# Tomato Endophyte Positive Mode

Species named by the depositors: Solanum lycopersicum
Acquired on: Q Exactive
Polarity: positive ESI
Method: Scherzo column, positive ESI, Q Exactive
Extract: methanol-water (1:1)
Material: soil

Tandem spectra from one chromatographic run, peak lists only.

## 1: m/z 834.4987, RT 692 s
95.086 2
112.862 2
203.053 2
247.130 24
292.263 2
370.200 13
383.276 2
384.766 2
477.286 3
479.299 19
522.307 8
584.395 2
746.446 48
834.499 100

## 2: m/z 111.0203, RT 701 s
87.004 6
88.004 100
89.002 3
97.010 63
106.015 3

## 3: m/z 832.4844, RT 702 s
79.055 2
91.055 2
96.081 2
107.049 2
133.102 2
163.147 1
184.074 3
201.038 3
247.130 22
290.248 4
370.198 16
477.283 48
492.294 3
520.291 6
744.431 56
832.482 100

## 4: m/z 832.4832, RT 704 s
85.065 1
107.049 1
113.060 1
145.102 1
201.038 3
247.131 18
290.248 2
370.199 15
477.283 50
480.224 1
492.290 5
520.289 4
582.378 1
744.431 56
832.483 100

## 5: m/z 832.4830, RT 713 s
81.070 2
85.101 2
93.070 2
95.086 3
113.096 2
145.101 2
203.053 2
247.131 20
290.246 3
370.199 16
477.283 57
480.222 2
492.294 5
520.290 3
566.382 2
582.380 2
744.431 49
832.483 100

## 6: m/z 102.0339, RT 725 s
70.013 13
72.081 3
74.976 7
79.018 100
84.081 3
85.029 5
88.023 52
92.986 3
97.029 2

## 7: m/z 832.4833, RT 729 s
81.070 1
107.050 2
113.021 1
113.060 1
121.102 2
133.102 2
161.096 1
184.074 2
247.131 20
300.157 1
370.200 17
381.195 1
477.283 49
492.294 2
561.176 1
739.401 1
744.429 31
832.484 100

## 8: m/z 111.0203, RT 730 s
87.004 6
88.004 100
89.002 3
93.070 3
97.010 63
106.015 3

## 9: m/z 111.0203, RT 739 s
78.999 2
87.004 6
88.004 100
89.002 3
93.070 2
97.010 62
102.956 2
106.015 3

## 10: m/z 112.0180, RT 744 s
70.942 3
88.004 10
88.952 2
89.002 100
97.010 7
98.007 69
100.011 2
107.013 4

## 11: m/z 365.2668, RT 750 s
81.070 5
93.070 4
95.086 8
107.085 5
109.064 1
109.101 7
119.085 4
121.101 3
123.042 1
123.080 5
123.116 4
135.117 3
145.101 1
147.117 3
305.135 1
307.150 2
347.258 3
365.266 100

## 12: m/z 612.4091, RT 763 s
81.070 4
93.070 4
107.086 3
119.086 5
121.101 4
133.102 3
161.133 4
257.081 4
307.098 3
342.171 15
356.185 4
389.177 3
392.187 5
408.220 3
448.286 9
476.281 100
594.372 4
612.406 47

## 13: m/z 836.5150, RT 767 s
79.055 2
81.070 2
95.086 2
105.070 2
159.081 3
247.131 2
265.141 45
276.270 3
388.210 13
463.304 13
478.314 3
506.309 7
570.414 2
586.411 2
730.451 2
748.463 49
776.492 2
836.515 100

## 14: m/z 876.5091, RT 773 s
79.055 1
81.070 2
105.070 1
107.049 3
107.085 1
131.086 1
247.095 26
276.269 4
305.136 66
370.164 7
428.206 6
463.305 7
506.312 10
552.370 1
730.415 13
788.457 37
818.470 3
876.509 100

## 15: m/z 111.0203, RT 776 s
87.004 7
88.005 100
89.002 3
93.070 3
97.010 66
106.015 3

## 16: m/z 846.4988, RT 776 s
95.049 5
107.050 2
149.058 2
276.268 2
289.141 100
412.210 11
463.304 4
506.311 4
772.463 33
846.499 73

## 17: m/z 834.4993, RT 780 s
79.055 2
91.055 1
95.086 2
201.038 2
263.126 45
276.269 3
277.142 2
291.156 5
386.195 14
463.304 11
478.316 2
506.310 7
568.398 2
584.392 2
746.447 43
760.465 2
774.479 6
834.500 100

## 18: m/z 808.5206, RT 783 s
81.070 2
91.054 2
93.070 2
95.086 2
105.070 2
119.086 3
133.102 3
203.053 2
251.162 8
276.268 3
374.231 12
463.304 16
478.314 4
506.309 6
556.438 2
572.431 2
734.483 61
808.520 100

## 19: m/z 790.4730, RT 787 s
81.070 2
95.086 2
105.070 2
117.091 2
184.074 2
247.131 38
276.270 3
370.200 13
463.304 10
478.317 3
506.309 5
730.452 58
731.455 2
790.472 100

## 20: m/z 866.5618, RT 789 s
79.055 2
81.070 2
91.054 2
93.070 2
95.086 2
105.070 3
119.086 2
201.038 2
276.268 4
295.188 41
418.258 13
463.303 15
478.318 4
506.310 9
600.464 2
616.458 2
778.509 53
866.562 100

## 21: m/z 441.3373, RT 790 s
81.070 22
83.086 11
93.070 11
95.086 54
105.070 18
107.086 18
109.101 19
119.086 15
121.101 15
123.042 12
133.101 18
135.117 12
145.101 11
147.117 14
175.149 11
405.315 11
423.325 44
441.332 100

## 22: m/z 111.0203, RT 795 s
83.049 2
87.004 9
88.004 100
89.002 3
93.070 4
97.010 64
106.015 3

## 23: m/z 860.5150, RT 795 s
95.049 5
149.057 2
276.268 2
289.141 100
412.211 11
463.305 5
506.310 3
772.463 40
860.515 92

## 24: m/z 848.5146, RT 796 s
93.070 2
95.086 1
105.070 2
201.037 2
203.054 2
276.269 4
277.141 6
291.157 54
400.210 2
414.226 12
463.304 11
478.314 3
506.310 9
596.430 2
612.426 2
760.463 5
774.478 47
848.515 100

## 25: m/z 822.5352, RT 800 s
81.070 3
91.054 2
93.070 2
95.086 3
105.070 2
119.086 2
201.038 2
203.053 2
251.162 11
276.269 4
374.231 13
463.304 19
478.315 4
506.310 6
556.435 2
734.483 64
735.481 2
822.535 100

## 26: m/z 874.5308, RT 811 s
81.070 2
95.049 4
289.141 100
412.210 10
463.304 4
506.311 2
610.410 3
772.464 40
874.530 98

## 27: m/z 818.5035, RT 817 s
79.055 1
105.070 1
107.049 2
113.060 2
201.038 2
203.053 2
247.131 57
276.269 4
300.156 2
370.200 20
463.304 14
478.314 4
506.310 7
552.404 3
568.398 3
730.451 62
818.504 100

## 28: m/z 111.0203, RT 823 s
78.999 2
87.004 8
88.004 100
89.002 3
93.070 3
97.010 60
106.015 3

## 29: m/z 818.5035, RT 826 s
73.029 3
81.070 3
95.086 2
102.068 1
105.070 1
121.101 1
133.102 1
201.038 1
247.131 40
276.268 3
370.200 14
463.304 9
478.315 4
506.310 4
552.406 1
568.395 2
730.452 54
818.503 100

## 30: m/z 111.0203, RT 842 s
70.066 3
87.004 10
88.004 100
89.002 2
93.070 3
97.010 67
106.015 3

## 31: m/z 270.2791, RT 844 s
71.086 7
86.097 3
98.060 9
126.092 9
140.107 10
158.154 13
167.118 6
168.102 29
179.118 3
207.150 16
225.160 100
270.279 40

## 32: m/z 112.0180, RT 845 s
70.066 3
79.997 2
88.004 10
89.002 100
95.024 3
97.010 9
98.007 75
107.012 5

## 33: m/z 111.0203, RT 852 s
70.066 2
87.004 8
88.004 100
89.002 2
93.070 5
97.010 70
106.015 5

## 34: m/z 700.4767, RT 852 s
291.157 66
582.414 11
612.425 74
700.477 100

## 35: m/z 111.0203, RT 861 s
70.066 3
83.049 3
87.004 5
88.004 100
89.002 2
91.054 3
93.070 9
97.010 75
106.015 2

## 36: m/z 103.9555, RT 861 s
79.876 6
86.060 12
86.097 100
87.044 39

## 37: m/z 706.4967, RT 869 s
147.117 4
251.047 8
327.078 100
383.141 56
439.204 67
447.347 3
495.267 91
551.330 65
607.392 94
663.455 48

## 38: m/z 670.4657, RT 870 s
76.099 3
247.131 43
261.147 3
270.263 5
328.733 4
334.212 3
446.767 4
469.794 4
568.399 60
582.411 13
596.425 5
670.466 100

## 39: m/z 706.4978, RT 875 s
147.117 3
251.047 10
327.078 89
383.142 51
439.204 72
447.346 3
495.267 100
551.329 64
589.518 2
607.295 3
607.392 85
638.633 2
663.455 50

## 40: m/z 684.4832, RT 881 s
261.147 4
275.162 84
566.418 12
582.416 3
596.430 87
684.483 100

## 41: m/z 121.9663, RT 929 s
70.013 13
79.018 100
79.055 4
88.023 70
97.029 3
107.073 5

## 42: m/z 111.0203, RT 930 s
87.004 3
88.004 100
89.002 4
97.010 71
98.007 2
106.015 4

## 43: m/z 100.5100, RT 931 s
72.045 2
72.081 3
74.976 3
75.946 2
76.999 16
77.988 2
79.022 7
83.086 7
86.004 100
87.002 6
88.004 3
89.002 37
93.956 3
95.009 50
96.007 3
97.010 2
98.007 28
98.017 4

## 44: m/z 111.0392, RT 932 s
78.999 2
87.004 4
88.004 100
89.002 2
97.010 61
106.015 3

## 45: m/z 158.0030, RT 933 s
78.997 8
97.008 69
106.992 31
112.076 4
112.112 3
120.024 3
125.003 100
134.972 4
148.019 4

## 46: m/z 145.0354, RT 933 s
78.997 2
97.008 18
99.044 5
100.076 6
103.956 5
121.966 71
122.019 100
145.036 4

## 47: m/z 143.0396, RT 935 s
70.013 14
78.997 4
79.018 100
84.960 6
88.023 58
97.008 33
97.029 5
101.071 2
102.013 4
116.972 5
118.968 6
119.968 2
120.024 69
120.965 2
120.981 2
125.024 3
128.951 2
138.034 4

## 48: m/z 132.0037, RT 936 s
72.937 14
78.997 3
80.993 3
86.097 9
88.004 40
89.002 19
90.903 8
90.948 10
97.009 37
98.007 15
99.003 56
108.958 5
113.964 7
115.964 14
116.972 2
117.960 5
121.966 2
122.019 100

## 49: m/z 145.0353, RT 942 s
78.997 2
97.008 17
99.044 6
100.076 2
121.966 17
122.019 100
145.035 4

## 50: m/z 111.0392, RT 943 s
79.018 5
83.049 4
87.004 7
88.004 100
89.002 3
97.010 64
106.015 5

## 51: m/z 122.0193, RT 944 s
70.013 15
78.997 4
79.018 100
80.932 5
88.023 56
97.008 39
97.029 3
98.942 3
99.003 5
116.966 7
120.024 2
122.019 91

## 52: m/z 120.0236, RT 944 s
78.931 6
78.997 12
96.941 4
97.008 100
102.013 6
102.092 21
103.095 3
114.952 2
120.024 96

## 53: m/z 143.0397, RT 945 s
70.013 4
78.997 6
79.018 33
84.960 3
88.023 22
97.008 45
102.013 5
120.024 100
138.034 2

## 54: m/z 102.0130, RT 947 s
70.013 16
74.976 7
78.997 8
79.018 100
85.029 4
88.023 51
92.986 2
97.008 76

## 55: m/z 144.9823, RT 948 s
78.997 2
97.008 17
99.044 9
121.966 16
122.019 100

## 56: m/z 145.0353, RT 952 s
71.050 3
78.997 2
97.008 18
99.044 11
121.966 17
122.019 100
127.039 3
145.035 3

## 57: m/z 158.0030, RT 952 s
75.936 2
78.997 9
90.948 2
97.008 75
106.992 33
112.076 5
112.112 4
120.024 2
125.003 100
128.951 5
134.971 3
135.945 2
146.961 5
148.019 3
153.956 2

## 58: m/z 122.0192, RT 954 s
70.013 3
78.997 4
79.018 26
80.932 4
88.023 16
97.008 38
98.942 2
99.003 4
104.009 2
105.070 1
116.953 1
116.966 8
120.024 2
122.019 100
